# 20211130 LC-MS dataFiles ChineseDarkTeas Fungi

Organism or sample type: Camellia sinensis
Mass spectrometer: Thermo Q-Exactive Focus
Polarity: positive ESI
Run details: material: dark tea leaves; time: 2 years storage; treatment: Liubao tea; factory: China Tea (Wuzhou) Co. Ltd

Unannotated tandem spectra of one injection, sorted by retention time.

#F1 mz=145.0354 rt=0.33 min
122.019 [100], 104.009 [4], 100.112 [16], 99.003 [6]
97.008 [16], 78.997 [7]

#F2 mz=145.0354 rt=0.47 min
122.019 [100], 104.009 [4], 100.112 [15], 99.004 [6]
97.008 [14], 80.993 [3], 78.997 [7], 60.987 [3]

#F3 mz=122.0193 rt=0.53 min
122.020 [100], 107.848 [3], 99.004 [6], 97.008 [24]
80.993 [4], 78.997 [17], 60.987 [13]

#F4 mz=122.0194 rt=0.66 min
122.019 [100], 104.009 [4], 99.003 [12], 97.008 [28]
80.993 [3], 78.997 [9], 60.987 [4]

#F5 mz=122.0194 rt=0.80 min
122.020 [100], 120.024 [1], 104.009 [4], 99.003 [11]
97.008 [26], 80.993 [3], 78.997 [9], 60.987 [4]

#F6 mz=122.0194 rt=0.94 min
122.020 [100], 120.024 [1], 104.009 [4], 99.003 [12]
97.008 [27], 80.993 [3], 78.997 [9], 60.987 [4]

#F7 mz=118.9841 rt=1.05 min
101.025 [4], 68.952 [100]

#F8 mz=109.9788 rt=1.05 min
105.004 [47], 100.024 [32], 96.009 [6], 93.895 [5]
90.948 [5], 87.004 [100], 86.993 [55], 82.014 [10]
77.999 [24], 68.983 [22], 68.952 [93], 66.060 [4]
60.897 [4], 52.080 [5]

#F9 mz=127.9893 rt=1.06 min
123.014 [6], 118.035 [17], 110.009 [10], 105.003 [56]
100.025 [62], 86.993 [65], 82.014 [31], 68.982 [38]
68.952 [100]

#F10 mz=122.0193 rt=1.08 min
122.019 [100], 104.009 [4], 99.003 [13], 97.008 [29]
80.993 [3], 78.997 [9], 60.987 [3]

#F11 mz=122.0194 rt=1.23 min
122.019 [100], 104.009 [4], 99.003 [14], 97.008 [34]
80.993 [3], 78.997 [8], 60.987 [2]

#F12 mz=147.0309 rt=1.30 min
142.026 [17], 128.951 [5], 124.015 [100], 99.003 [4]
97.008 [9], 88.039 [23], 78.997 [4]

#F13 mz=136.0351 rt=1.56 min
136.035 [24], 122.019 [100], 119.035 [24], 113.019 [38]
111.023 [3], 104.009 [6], 99.004 [22], 97.008 [9]
80.993 [7], 78.997 [12], 60.987 [6]

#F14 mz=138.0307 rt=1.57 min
138.032 [4], 136.035 [10], 133.025 [4], 124.015 [100]
122.019 [11], 115.015 [47], 99.003 [4], 97.008 [5]
78.997 [5]

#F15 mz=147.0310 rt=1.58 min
147.031 [4], 142.026 [20], 128.951 [11], 124.015 [100]
99.003 [5], 97.008 [9], 78.997 [3], 55.935 [5]

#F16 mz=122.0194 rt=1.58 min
122.019 [100], 104.009 [4], 99.003 [8], 97.008 [20]
80.993 [3], 78.997 [13], 60.987 [9], 55.934 [2]
52.047 [1]

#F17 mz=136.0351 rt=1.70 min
136.035 [28], 122.019 [100], 113.019 [34], 111.023 [5]
104.009 [5], 99.003 [21], 97.008 [19], 80.993 [4]
78.997 [6]

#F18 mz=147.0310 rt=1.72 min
147.031 [3], 142.026 [13], 128.951 [13], 124.015 [100]
99.003 [4], 97.008 [7], 78.997 [4], 55.935 [7]

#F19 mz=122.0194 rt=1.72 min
122.019 [100], 120.024 [1], 104.009 [4], 99.003 [13]
97.008 [31], 80.993 [4], 78.997 [9], 60.987 [3]

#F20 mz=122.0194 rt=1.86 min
122.019 [100], 104.009 [5], 99.003 [13], 97.008 [29]
80.993 [3], 78.997 [9], 60.987 [4]

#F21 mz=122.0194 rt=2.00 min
122.019 [100], 104.009 [3], 99.003 [11], 97.008 [28]
80.993 [4], 78.997 [10], 60.987 [4]

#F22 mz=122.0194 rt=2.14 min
122.019 [100], 120.024 [1], 104.009 [3], 99.003 [13]
97.008 [28], 80.993 [3], 78.997 [10], 60.987 [4]

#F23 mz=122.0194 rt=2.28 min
122.019 [100], 104.009 [4], 99.003 [13], 97.008 [29]
80.993 [3], 78.997 [9], 60.987 [3]

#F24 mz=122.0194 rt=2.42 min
122.019 [100], 104.009 [5], 99.003 [14], 97.008 [31]
80.993 [4], 78.997 [9], 60.987 [4]

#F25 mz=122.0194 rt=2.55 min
122.019 [100], 112.039 [1], 104.009 [4], 99.003 [12]
97.008 [30], 80.993 [4], 78.997 [9], 60.987 [3]

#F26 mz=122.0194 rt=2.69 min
122.019 [100], 120.024 [1], 104.009 [4], 99.004 [12]
97.008 [30], 80.993 [3], 78.997 [8], 60.987 [3]

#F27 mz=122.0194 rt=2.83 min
122.019 [100], 120.024 [1], 104.009 [4], 99.003 [12]
97.008 [28], 80.993 [4], 78.997 [9], 60.987 [3]

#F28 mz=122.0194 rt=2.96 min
122.019 [100], 120.024 [1], 104.009 [4], 99.003 [13]
97.008 [28], 80.993 [3], 78.997 [7], 60.987 [4]

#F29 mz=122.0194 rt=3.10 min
122.019 [100], 120.024 [1], 104.008 [4], 99.003 [12]
97.008 [31], 80.993 [3], 78.997 [9], 60.987 [3]

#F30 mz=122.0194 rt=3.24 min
122.020 [100], 104.009 [4], 99.004 [12], 97.008 [28]
80.993 [3], 78.997 [9], 60.987 [3]

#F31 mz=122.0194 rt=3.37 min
122.019 [100], 104.008 [3], 99.003 [12], 97.008 [30]
80.993 [3], 78.997 [9], 60.987 [4]

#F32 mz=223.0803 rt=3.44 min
223.080 [100], 199.997 [66], 194.991 [5], 176.981 [70]
174.985 [5], 168.959 [5], 167.183 [4]

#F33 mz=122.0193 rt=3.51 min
122.019 [100], 104.009 [5], 99.003 [12], 97.008 [19]
80.993 [5], 78.997 [11], 70.974 [1], 60.987 [7]

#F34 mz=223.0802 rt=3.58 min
223.081 [100], 217.007 [4], 199.997 [24], 198.046 [3]
176.981 [28], 158.970 [4], 82.031 [3], 60.994 [3]
60.991 [3]

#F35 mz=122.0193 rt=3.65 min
122.019 [100], 104.009 [5], 99.003 [12], 97.008 [29]
80.993 [4], 78.997 [9], 60.987 [4]

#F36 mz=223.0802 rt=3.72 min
223.080 [100], 199.997 [80], 194.991 [8], 176.981 [63]
120.136 [5]

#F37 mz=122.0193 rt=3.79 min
122.019 [100], 104.009 [3], 99.003 [12], 97.008 [30]
80.993 [3], 78.997 [7], 60.987 [2]

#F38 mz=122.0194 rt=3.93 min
122.019 [100], 104.009 [4], 99.003 [12], 97.008 [28]
80.993 [3], 78.997 [8], 60.987 [3]

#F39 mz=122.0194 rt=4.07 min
122.019 [100], 104.009 [3], 99.003 [12], 97.008 [32]
80.993 [3], 78.997 [8], 60.987 [3]

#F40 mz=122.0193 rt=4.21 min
122.019 [100], 104.009 [3], 99.003 [11], 97.008 [30]
80.993 [3], 78.997 [8], 60.987 [4]

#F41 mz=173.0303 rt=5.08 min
150.014 [100], 132.004 [22], 122.020 [68], 104.009 [7]
99.003 [20], 80.993 [7]

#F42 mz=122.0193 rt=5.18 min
122.019 [100], 104.009 [3], 99.003 [14], 97.008 [35]
88.023 [8], 80.993 [4], 79.018 [18], 78.997 [8]
70.013 [4], 60.987 [2], 56.965 [11]

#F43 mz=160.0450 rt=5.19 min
146.035 [26], 138.066 [4], 137.029 [100], 135.067 [5]
131.975 [4], 128.024 [36], 119.019 [3], 113.964 [24]
110.013 [5], 83.061 [4], 72.937 [3], 72.081 [4]
56.965 [35], 56.943 [9]

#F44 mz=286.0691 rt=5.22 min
286.069 [25], 263.053 [100], 261.058 [44], 245.042 [8]
135.066 [7], 55.002 [5]

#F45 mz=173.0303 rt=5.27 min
150.015 [100], 132.004 [27], 122.019 [79], 104.009 [9]
99.003 [24], 80.993 [17]

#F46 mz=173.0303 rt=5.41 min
150.014 [100], 132.004 [21], 122.020 [76], 104.009 [6]
99.003 [28], 97.008 [6], 80.993 [5], 78.997 [4]

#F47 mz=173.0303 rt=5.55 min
173.030 [3], 150.014 [100], 132.004 [22], 122.019 [75]
104.009 [6], 100.112 [3], 99.003 [31], 97.008 [7]
80.993 [5], 78.997 [3]

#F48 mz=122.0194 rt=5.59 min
122.019 [100], 99.004 [5], 97.008 [16], 88.023 [8]
80.993 [3], 79.018 [22], 78.997 [14], 74.021 [2]
70.013 [10], 64.912 [2], 60.987 [5], 60.066 [2]
56.965 [13]

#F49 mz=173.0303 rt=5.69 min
150.014 [100], 132.004 [21], 126.999 [4], 122.019 [72]
104.008 [7], 99.003 [28], 97.008 [7], 80.993 [5]

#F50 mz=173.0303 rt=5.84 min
150.014 [100], 149.980 [3], 132.004 [21], 122.019 [77]
104.009 [4], 99.003 [32], 97.008 [7], 80.993 [5]

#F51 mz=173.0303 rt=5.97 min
150.014 [100], 149.979 [4], 132.004 [22], 122.019 [70]
104.009 [5], 99.003 [28], 97.008 [8], 80.993 [5]

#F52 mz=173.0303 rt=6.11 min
150.014 [100], 148.977 [3], 132.004 [22], 122.019 [80]
104.009 [7], 99.003 [31], 97.008 [8], 80.993 [5]

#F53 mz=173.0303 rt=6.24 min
150.014 [100], 149.979 [3], 132.004 [22], 126.998 [3]
122.019 [72], 104.009 [5], 99.004 [30], 97.008 [8]
80.993 [4]

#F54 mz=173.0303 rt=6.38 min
173.030 [4], 150.014 [100], 132.004 [20], 126.998 [3]
122.019 [72], 104.009 [6], 99.004 [27], 97.008 [7]
80.993 [5]

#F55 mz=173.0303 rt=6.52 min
150.014 [100], 132.004 [25], 122.020 [68], 104.009 [12]
99.003 [29], 80.993 [11]

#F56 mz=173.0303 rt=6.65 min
150.014 [100], 132.004 [24], 126.998 [4], 122.019 [83]
104.009 [6], 99.003 [35], 97.008 [6], 80.993 [5]

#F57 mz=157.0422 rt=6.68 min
157.042 [87], 120.077 [100], 119.069 [45], 92.058 [9]
91.054 [3], 56.965 [10]

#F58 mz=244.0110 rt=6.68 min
244.012 [100], 203.048 [25], 157.043 [23], 130.844 [5]
120.076 [7], 119.113 [6], 92.089 [5], 80.952 [5]

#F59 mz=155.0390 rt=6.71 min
120.077 [100], 119.069 [42], 113.964 [11], 92.058 [9]
72.937 [14]

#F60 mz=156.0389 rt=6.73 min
156.039 [93], 119.073 [100], 118.065 [39], 91.054 [10]

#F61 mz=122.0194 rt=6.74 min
122.020 [100], 107.010 [3], 104.009 [4], 99.003 [7]
97.008 [23], 88.023 [20], 79.018 [58], 78.997 [17]
70.013 [17], 65.092 [3], 60.987 [8], 59.973 [2]
56.965 [27]

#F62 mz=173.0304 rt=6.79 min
150.015 [100], 132.004 [23], 126.999 [3], 122.020 [81]
104.009 [5], 99.004 [32], 97.008 [8], 80.993 [6]

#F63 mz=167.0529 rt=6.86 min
144.037 [4], 143.998 [3], 135.032 [3], 125.987 [4]
102.970 [13], 84.960 [100], 56.965 [11]
